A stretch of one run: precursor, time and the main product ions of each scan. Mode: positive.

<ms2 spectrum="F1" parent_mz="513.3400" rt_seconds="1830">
<peak_mz>496.090 494.992 486.394 480.951 470.306 469.211 467.307 455.437 440.975 295.211</peak_mz>
<i>53.2 100.0 28.7 15.4 26.0 59.0 24.7 22.1 32.2 18.8</i>
</ms2>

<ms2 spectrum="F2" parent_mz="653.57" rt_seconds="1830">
<peak_mz>635.234 617.433 610.644 609.455 606.589 593.251 581.315 573.057 516.944 345.134</peak_mz>
<i>100.0 55.0 42.8 50.6 41.4 55.5 41.3 41.7 38.9 40.6</i>
</ms2>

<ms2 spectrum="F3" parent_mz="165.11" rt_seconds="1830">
<peak_mz>149.998 148.039 147.107 137.104 123.976 122.963 121.985 119.085 82.876 81.875</peak_mz>
<i>8.1 100.0 16.1 15.8 96.1 18.3 5.2 4.1 40.3 4.1</i>
</ms2>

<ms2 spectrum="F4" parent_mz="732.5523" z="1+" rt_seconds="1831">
<peak_mz>714.370 704.591 665.039 604.449 596.118 572.589 420.196 402.156 381.036 330.341</peak_mz>
<i>77.0 55.6 51.1 46.6 100.0 50.1 63.2 61.2 64.0 52.5</i>
</ms2>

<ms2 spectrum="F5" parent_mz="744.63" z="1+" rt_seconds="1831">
<peak_mz>728.279 727.511 726.346 708.070 698.867 690.993 676.289 646.180 618.066 328.169</peak_mz>
<i>53.1 41.4 100.0 24.8 30.0 22.6 25.5 30.7 37.3 23.9</i>
</ms2>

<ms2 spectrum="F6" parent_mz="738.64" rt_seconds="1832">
<peak_mz>720.360 710.449 702.401 694.541 693.346 548.212 404.280 347.113 296.202 247.237</peak_mz>
<i>51.6 57.8 95.2 100.0 47.4 50.9 53.7 57.0 47.8 45.8</i>
</ms2>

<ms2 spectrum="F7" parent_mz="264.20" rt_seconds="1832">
<peak_mz>264.200 247.205 246.075 228.176 220.147 218.096 206.161 205.030 203.993 178.079</peak_mz>
<i>100.0 15.4 94.6 12.3 18.1 16.4 17.2 22.4 16.1 14.5</i>
</ms2>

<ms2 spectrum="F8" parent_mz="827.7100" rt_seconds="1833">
<peak_mz>809.589 791.789 781.197 769.582 760.407 755.156 571.334 549.335 524.763 477.158</peak_mz>
<i>28.2 23.5 55.6 18.8 18.8 14.8 100.0 22.3 18.9 19.4</i>
</ms2>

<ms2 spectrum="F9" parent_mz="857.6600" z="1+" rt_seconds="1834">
<peak_mz>839.294 826.565 815.361 811.366 810.866 725.423 721.126 585.301 565.665 374.443</peak_mz>
<i>43.6 18.1 100.0 26.4 24.9 37.5 26.3 17.8 18.8 15.8</i>
</ms2>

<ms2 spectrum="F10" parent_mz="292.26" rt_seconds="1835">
<peak_mz>275.201 274.099 264.160 249.080 248.213 246.178 232.163 219.091</peak_mz>
<i>10.9 23.9 6.0 6.0 5.8 5.6 4.7 100.0</i>
</ms2>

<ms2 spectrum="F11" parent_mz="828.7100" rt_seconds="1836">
<peak_mz>810.350 781.631 770.835 769.387 692.689 590.392 572.588 571.301 549.703 400.347</peak_mz>
<i>67.9 26.8 27.3 42.2 32.9 33.4 100.0 52.4 26.2 30.1</i>
</ms2>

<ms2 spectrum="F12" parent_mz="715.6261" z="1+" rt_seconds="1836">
<peak_mz>698.006 679.367 671.211 657.575 630.337 457.173 425.175 405.314 398.202 340.056</peak_mz>
<i>60.2 56.5 52.7 52.3 64.4 100.0 51.1 58.5 55.9 73.3</i>
</ms2>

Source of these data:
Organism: Ircinia campana
Instrument: 7T LTQ FT Ultra, Thermo Fisher Scientific
Method: reverse phase LC, positive ESI, FT-ICR
Setting: near-shore hard bottom reef
Material: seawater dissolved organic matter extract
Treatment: exhalent seawater
Dataset: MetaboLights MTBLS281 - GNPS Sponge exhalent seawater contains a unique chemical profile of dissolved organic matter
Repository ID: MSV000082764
